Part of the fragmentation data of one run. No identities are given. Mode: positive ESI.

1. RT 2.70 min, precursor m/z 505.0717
221.8081	7
221.8323	6
275.0604	13
301.0412	14
453.1142	11
479.0935	16
505.0717	100

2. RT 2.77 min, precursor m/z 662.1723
100.0394	6
126.0562	2
136.0398	3
146.0446	5
176.0340	3
178.0500	3
179.0603	5
187.0714	3
188.0554	2
194.0444	7
204.0293	19
207.0549	32
207.0759	3
217.0587	2
222.0400	9
225.0402	4
225.0657	100
245.0553	7
247.0698	2
257.0545	3
275.0660	18
344.0873	3
372.0801	3
374.0980	4
390.0923	8
392.1085	5
420.1027	35
438.1147	18

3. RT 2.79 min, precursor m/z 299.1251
57.0594	3
77.9930	4
97.9223	4
239.0449	6
281.0541	5
281.0881	4
283.0290	6
285.0290	8
299.1244	100

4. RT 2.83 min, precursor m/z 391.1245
60.0450	11
84.1058	3
143.8536	4
188.0339	38
201.0650	20
225.0071	4
229.0612	17
231.0765	15
257.0553	5
259.0707	69
291.1336	4
299.6833	4
346.1028	100
379.6568	4

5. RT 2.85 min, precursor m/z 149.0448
58.9630	9
65.0392	14
73.0471	31
75.0267	34
91.0578	100
93.0366	43
93.0704	15
95.9286	10
121.0284	58
121.0382	13
131.0493	22
149.0452	51

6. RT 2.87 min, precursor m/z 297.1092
73.0473	12
83.8741	4
91.0576	30
133.0649	5
224.2110	7
225.0434	8
266.9980	28
279.0733	21
281.0514	12
283.0306	72
297.1128	100

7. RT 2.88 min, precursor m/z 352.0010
74.0971	4
238.9900	6
246.9794	8
257.0030	4
270.9797	19
284.9591	9
284.9948	85
288.9908	38
298.9747	43
303.0060	100
308.0094	8
310.9745	15
316.9841	27
324.9536	4
328.9843	53
333.9903	12
346.9945	26
352.0010	13

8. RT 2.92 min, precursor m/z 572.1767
59.0208	4
79.9066	4
126.0546	5
169.0759	100
188.0340	30
201.0648	7
224.0466	5
229.0597	11
231.0764	8
259.0719	25
342.1079	4
356.8828	4
360.1176	9
404.1093	4
510.1747	17
572.1771	19

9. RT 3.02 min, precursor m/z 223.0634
73.0471	6
91.0577	15
93.0542	4
119.1571	2
135.1783	2
140.0491	5
167.0605	24
167.0843	4
185.0708	25
186.0034	2
195.0551	100
203.1661	3
207.0312	11
209.0107	9
213.0654	14

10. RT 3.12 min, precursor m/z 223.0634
73.0472	10
91.0577	21
167.0606	16
179.0602	8
185.0709	6
195.0551	100
202.2065	3
205.0345	4
207.0312	17
209.0131	13
213.0656	13

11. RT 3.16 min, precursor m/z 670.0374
79.0017	4
105.1053	4
124.8560	4
124.9890	4
188.0338	25
225.0069	7
277.9741	23
295.9839	12
375.0028	5
376.0087	6
393.0147	14
418.9950	34
420.0020	9
421.0058	27
446.9905	100
463.9939	9
464.9969	40

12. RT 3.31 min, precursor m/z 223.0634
73.0471	9
91.0576	17
93.0544	6
138.9098	3
140.0487	5
143.0610	5
144.0092	4
167.0601	78
167.0851	6
179.0604	58
181.1005	4
185.0714	5
191.0019	3
195.0552	100
195.0759	3
195.1163	8
205.0155	5
205.1009	6
207.0320	17
209.0118	14
213.0659	21
223.0661	24

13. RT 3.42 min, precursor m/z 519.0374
179.0603	6
207.0550	8
225.0656	17
253.0054	22
254.9841	7
269.0003	16
271.0158	28
272.9945	4
282.9791	6
284.9952	16
287.0111	7
296.9953	15
298.9745	16
300.9900	5
303.0066	4
312.9896	5
331.0010	3
419.0580	4
431.0587	6
433.0340	4
443.0205	2
447.0536	3
449.0691	33
457.0369	5
465.0574	2
475.0480	100
493.0516	3
519.0378	22

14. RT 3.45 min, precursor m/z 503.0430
179.0594	2
181.0759	6
207.0545	3
218.8587	3
218.8873	2
225.0655	6
234.9984	1
253.0054	64
266.9857	2
271.0159	88
271.0418	1
283.9839	2
284.9580	1
284.9953	53
285.0236	1
294.0301	1
298.9744	50
301.9972	2
303.0053	13
316.9850	5
415.0628	6
430.0439	1
433.0738	100
433.1308	1
433.1445	2
447.0439	4

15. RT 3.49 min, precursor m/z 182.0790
113.9636	1
141.0695	1
142.0729	2
153.0704	1
154.0728	4
155.0854	1
165.0698	1
166.0733	9
167.0809	42
180.0888	3
182.0789	100

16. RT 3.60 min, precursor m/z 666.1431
112.0368	7
119.0918	1
120.8795	1
179.1218	2
210.0158	11
228.0268	2
251.0421	2
263.0426	5
327.0584	100
327.0978	2
334.0756	2
352.0904	10
382.0460	3
382.1003	58
396.0801	24
426.0894	28
444.1009	78
444.1621	1
527.3792	1

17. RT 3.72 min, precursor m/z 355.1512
58.0644	4
91.0578	30
97.9825	3
115.0366	46
127.0331	5
263.1040	5
268.9782	5
285.0079	15
355.1512	100

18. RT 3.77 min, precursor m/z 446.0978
90.0882	3
146.0247	3
179.0604	4
223.0493	23
225.0039	4
241.0603	100
428.0870	4
446.0989	13

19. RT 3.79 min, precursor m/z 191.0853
57.0703	4
60.9310	3
90.9479	6
107.0493	10
116.9662	8
134.9615	5
139.9816	6
145.0645	12
167.9770	9
168.0534	4
189.0696	5
191.0855	100

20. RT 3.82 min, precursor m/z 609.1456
100.0397	2
125.0710	1
146.0446	2
178.0497	21
186.0546	2
188.0340	100
201.0656	6
206.0445	9
229.0606	11
231.0760	5
241.0605	2
259.0709	29
277.0822	1
305.0762	12
356.0874	2
358.1028	15
374.0978	2
404.1082	12
545.1304	1
609.1476	1

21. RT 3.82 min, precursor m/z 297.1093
73.0473	7
91.0575	14
205.0737	5
209.0698	7
225.0409	9
237.0654	18
251.0808	14
255.0742	7
261.0656	18
265.0192	6
266.9986	20
279.0761	100
281.0512	11
283.0300	56

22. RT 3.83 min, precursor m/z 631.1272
70.0656	4
210.0168	18
225.0649	8
226.0684	8
251.0432	4
299.0623	11
327.0580	100
328.7437	4
334.0782	13
352.0885	5
382.0993	17
396.0761	7
426.0889	5
569.1273	42
631.1324	15

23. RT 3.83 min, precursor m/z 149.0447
52.0450	11
65.0391	40
72.9376	26
73.0473	58
75.0265	33
91.0578	100
93.0365	54
121.0284	89
121.0375	14
121.0643	12
149.0442	60

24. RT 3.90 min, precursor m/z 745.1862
285.0801	4
301.0381	6
301.0745	3
311.0594	7
327.0532	6
429.1382	4
431.1141	4
435.1624	4
443.1176	4
455.1169	11
461.1429	16
477.1427	8
479.1556	31
487.1220	13
495.1494	29
497.1652	100
497.2499	3
505.1331	50
507.1255	3
523.1438	83
531.0868	10
532.0941	11
533.1025	20
683.1823	6
701.1956	20
709.1646	23
727.1758	33
745.1846	23

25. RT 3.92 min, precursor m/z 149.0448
65.0391	16
73.0471	31
75.0264	29
91.0577	100
93.0371	46
121.0284	48
132.0189	10
149.0449	49

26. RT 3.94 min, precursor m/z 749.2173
483.1852	17
501.1985	11
508.1537	1
509.1631	12
525.1581	1
526.1630	2
527.1749	100
687.2155	1
705.2270	3
731.2064	2
749.2177	7

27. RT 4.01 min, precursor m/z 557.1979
141.0697	8
169.1009	4
179.0853	4
199.0196	5
216.9937	4
223.1112	9
225.0358	9
231.0095	6
249.0350	5
251.0520	5
255.0095	6
257.0251	5
267.0087	5
268.9886	5
269.0614	4
271.0049	4
279.0465	10
281.0256	4
285.0210	5
295.0403	7
297.0568	96
303.0315	4
309.0208	11
311.0364	8
315.0672	100
327.0300	4
329.0462	4
338.0832	4

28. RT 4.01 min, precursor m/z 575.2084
141.0694	5
199.0204	3
216.9942	3
223.1110	9
225.0361	7
231.0101	4
251.0510	4
255.0100	5
255.0461	3
257.0251	5
267.0098	5
268.9901	4
269.0592	3
271.0045	3
279.0463	9
281.0249	3
283.0419	3
285.0198	4
295.0399	6
297.0246	3
297.0568	93
299.1254	3
301.0524	4
303.0305	4
309.0207	12
311.0365	9
315.0673	100
329.0459	4

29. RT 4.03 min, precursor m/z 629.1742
100.0399	2
146.0451	1
156.0681	3
178.0501	1
180.0680	13
183.0552	3
184.0629	11
188.0341	13
189.0370	2
201.0655	1
207.0544	1
208.0628	70
212.0578	20
225.0656	5
226.0732	100
229.0605	4
231.0772	1
259.0710	6
356.0869	1
374.0967	1
404.1080	7
405.1130	2

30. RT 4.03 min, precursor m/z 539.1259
141.0697	5
165.0700	6
169.1013	5
179.0853	5
207.0549	6
218.7984	5
223.1113	12
225.0359	7
225.0644	9
231.0107	5
243.0460	5
251.0500	6
255.0103	6
257.0249	6
267.0105	7
271.0111	6
279.0459	10
281.0267	4
295.0403	7
296.9949	6
297.0563	95
301.0521	6
309.0203	14
311.0363	13
315.0671	100
327.0306	5
329.0496	6
459.1149	6

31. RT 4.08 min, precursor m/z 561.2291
141.0692	3
143.0857	3
185.0044	2
199.0203	11
200.9995	2
201.0358	3
202.9787	2
216.9944	3
217.0311	2
218.9954	2
220.9884	2
225.0371	2
231.0107	3
245.0252	2
249.0377	3
251.0515	24
253.0670	20
277.0668	2
297.0541	2
299.0416	3
299.0724	100
315.0677	3
317.0476	5
317.0830	82
325.0879	4
340.1000	4
525.2094	5
543.2175	5

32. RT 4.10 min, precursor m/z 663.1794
95.9056	2
100.0401	4
141.0662	3
156.0668	3
162.0184	19
180.0681	12
183.0557	4
184.0630	12
187.0710	23
199.0715	4
202.1846	2
208.0629	72
212.0580	20
222.0395	33
223.0415	2
225.0650	3
226.0734	100
275.0656	8
284.0658	2
303.3289	3
308.9247	2
344.0863	4
378.0960	4
390.0919	8
438.1132	21
439.1161	5
603.6752	2

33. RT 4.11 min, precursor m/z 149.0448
65.0392	16
73.0472	24
75.0266	21
80.9112	11
91.0579	100
93.0373	63
121.0283	52
121.0385	17
149.0450	58

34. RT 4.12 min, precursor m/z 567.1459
165.0697	100
166.0773	13
167.0855	38
179.0849	14
193.1010	92
199.0206	22
201.0002	16
220.9891	14
227.0149	15
228.9943	14
239.0163	31
239.0512	69
243.0100	28
245.0248	15
255.0094	18
257.0251	24
267.0095	45
267.0458	38
268.9887	23
269.0255	12
271.0059	22
273.0203	20
279.0986	19
285.0548	16
297.0207	17
299.0360	31
311.0349	16
329.0463	64

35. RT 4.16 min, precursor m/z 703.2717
63.9167	3
73.0048	4
74.0969	26
181.0760	91
190.0492	7
196.0422	5
196.0627	96
207.0562	7
209.0499	7
209.0708	100
225.0653	26
248.2831	4
261.0843	4
303.3236	5
315.0556	4
358.1024	8
404.1052	5
406.1229	15
560.5104	4

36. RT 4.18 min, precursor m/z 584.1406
75.9874	2
79.0199	2
128.0340	3
178.0500	3
188.0340	53
201.0653	3
206.0432	4
223.0500	26
229.0598	5
231.0756	3
241.0604	100
241.0833	2
259.0721	10
303.3369	3
304.0965	6
323.1125	2
344.0879	11
362.0964	4

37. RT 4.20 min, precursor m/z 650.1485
181.0792	5
210.0166	15
225.0229	8
247.0471	10
311.2186	5
318.0835	10
352.0897	19
380.0857	6
382.1007	100
396.0791	34
413.9696	5
426.0884	51

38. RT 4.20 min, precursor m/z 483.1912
157.0645	4
193.0745	5
197.0950	4
223.0507	6
223.0861	5
225.0182	6
237.0648	3
249.0376	5
249.0655	100
251.0807	9
263.0805	3
267.0762	53
268.0806	4
269.0910	5
295.0699	8
363.1119	16
447.1663	9
465.1401	4

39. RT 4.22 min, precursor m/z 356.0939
72.9377	3
131.0859	4
141.0696	4
178.9789	2
187.0201	13
188.9998	2
199.0202	10
201.0001	2
201.0354	4
202.9785	3
203.0152	4
215.0157	4
216.9943	3
217.0310	5
220.9898	4
221.0257	2
225.0369	3
227.0517	2
231.0098	3
233.0247	2
235.0410	9
239.0512	2
241.0660	3
251.0531	4
297.0569	3
315.0673	100
333.0779	70
356.0920	3

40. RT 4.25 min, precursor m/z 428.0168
233.9838	5
258.9797	43
275.0117	8
276.9903	100
277.9743	6
279.9898	5
282.9781	6
300.9903	55
304.9846	8
312.9898	6
319.0005	41
324.0056	8
326.0201	9
327.0055	7
328.0010	20
328.9844	25
330.9996	25
342.0142	6
346.9950	17
352.0012	48
354.0150	16
367.9955	6
370.0115	68
372.0261	6
379.9955	40
398.0064	51
400.0220	5
428.0153	8

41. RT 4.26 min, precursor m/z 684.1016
181.0757	100
196.0627	76
208.0633	27
209.0702	63
212.0584	9
226.0736	36
227.0771	20
258.9789	10
276.9902	31
300.9899	17
319.0017	10
328.0014	9
328.9847	21
331.0001	13
352.0010	20
354.0159	17
366.0174	7
370.0118	51
372.0188	12
379.9961	31
382.0087	7
384.0245	9
398.0056	56
400.0203	35
418.0328	24
428.0162	58
446.0238	7
458.0241	8

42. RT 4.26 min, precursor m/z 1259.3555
142.9603	6
180.0691	8
181.0760	71
184.0628	7
188.0338	11
196.0626	81
208.0630	53
209.0701	100
212.0573	16
225.0654	20
225.8506	7
226.0733	89
227.0756	23
358.1003	10
404.1102	7
406.1229	20
512.7172	7
630.1744	9
716.3550	6
970.9112	7
1092.0084	6

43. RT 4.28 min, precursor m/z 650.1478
67.9501	5
117.1216	4
208.0624	6
209.0698	15
210.0155	19
224.9211	8
226.0723	11
227.0766	9
247.0462	14
288.8578	5
299.1229	5
318.0832	12
334.0800	8
341.7601	5
352.0905	11
382.1001	100
396.0791	28
414.9298	5
426.0896	42
588.1425	6

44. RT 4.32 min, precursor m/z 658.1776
125.0704	7
178.0501	13
179.0601	4
188.0338	100
206.0441	5
207.0551	24
225.0654	100
229.0605	36
257.0557	4
271.0732	3
303.3147	4
322.0790	3
374.0985	6
384.0817	6
402.0942	14
417.7666	3

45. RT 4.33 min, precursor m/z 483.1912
129.0695	6
157.0646	5
185.0593	15
197.0969	4
221.0710	6
225.0383	6
237.0643	4
249.0653	100
251.0815	7
260.9073	4
267.0760	63
295.0719	7
363.1118	11
389.0880	5
447.1735	8
465.1445	11

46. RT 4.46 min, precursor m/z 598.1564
58.9825	1
100.0397	3
101.8917	1
126.0548	2
140.8345	1
142.0496	2
174.0544	1
178.0504	2
178.2120	1
179.0602	5
188.0341	10
199.0506	2
201.0654	9
207.0548	30
218.7952	8
225.0399	3
225.0656	100
229.0607	38
247.0710	1
259.0703	1
275.0667	4
303.3133	2
316.0922	2
327.6696	1
328.0912	7
344.0863	8
374.0980	28

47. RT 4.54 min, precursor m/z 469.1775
141.0699	4
155.0845	4
169.0656	5
197.0597	3
211.0858	4
223.0491	4
225.0658	4
229.0845	4
239.0811	100
240.0895	14
241.0955	3
249.0649	8
251.0811	8
254.1032	6
267.0741	5
283.1223	3
352.1216	5
450.0735	3
451.1660	6
469.1732	26

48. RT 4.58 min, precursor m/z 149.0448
65.0390	22
73.0472	35
75.0267	24
91.0579	100
93.0366	42
121.0285	51
121.0389	12
128.9485	12
149.0448	62

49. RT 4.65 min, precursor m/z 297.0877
70.9506	2
73.0472	4
91.0578	7
107.0856	3
133.0647	64
225.0428	4
237.0649	4
247.0493	15
265.0601	100
266.9980	8
279.0760	14
281.0503	5
283.0301	23
283.0706	18
297.0861	13

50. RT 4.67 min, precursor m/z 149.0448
65.0392	20
73.0472	27
74.8777	11
75.0265	33
79.0548	14
91.0577	100
93.0367	39
121.0285	37
121.0384	12
149.0441	54

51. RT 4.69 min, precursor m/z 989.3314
197.8814	1
219.1591	4
219.1852	2
303.3216	1
479.1503	2
482.1731	1
483.1855	13
495.1475	3
497.1645	8
501.1961	9
505.1314	3
507.1468	2
508.1515	2
509.1621	8
523.1432	11
524.1390	2
525.1597	7
526.1623	8
527.1747	100
527.2535	2
899.3244	1
909.3151	1
927.3196	2
943.3155	1
945.3295	4
953.3059	2
971.3066	4
989.3250	2

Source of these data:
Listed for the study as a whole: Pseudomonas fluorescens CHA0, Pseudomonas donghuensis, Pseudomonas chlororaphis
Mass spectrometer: Q Exactive HF
Study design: Three plant-growth-promoting Pseudomonas strains and their Tn5 mutants were extracted with dichloromethane and profiled by LC-MS/MS. The design compares mutants with wild types to identify metabolites controlled by the GacS/GacA two-component system.
Preparation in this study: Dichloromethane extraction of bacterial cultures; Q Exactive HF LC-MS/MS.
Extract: dichloromethane
Project: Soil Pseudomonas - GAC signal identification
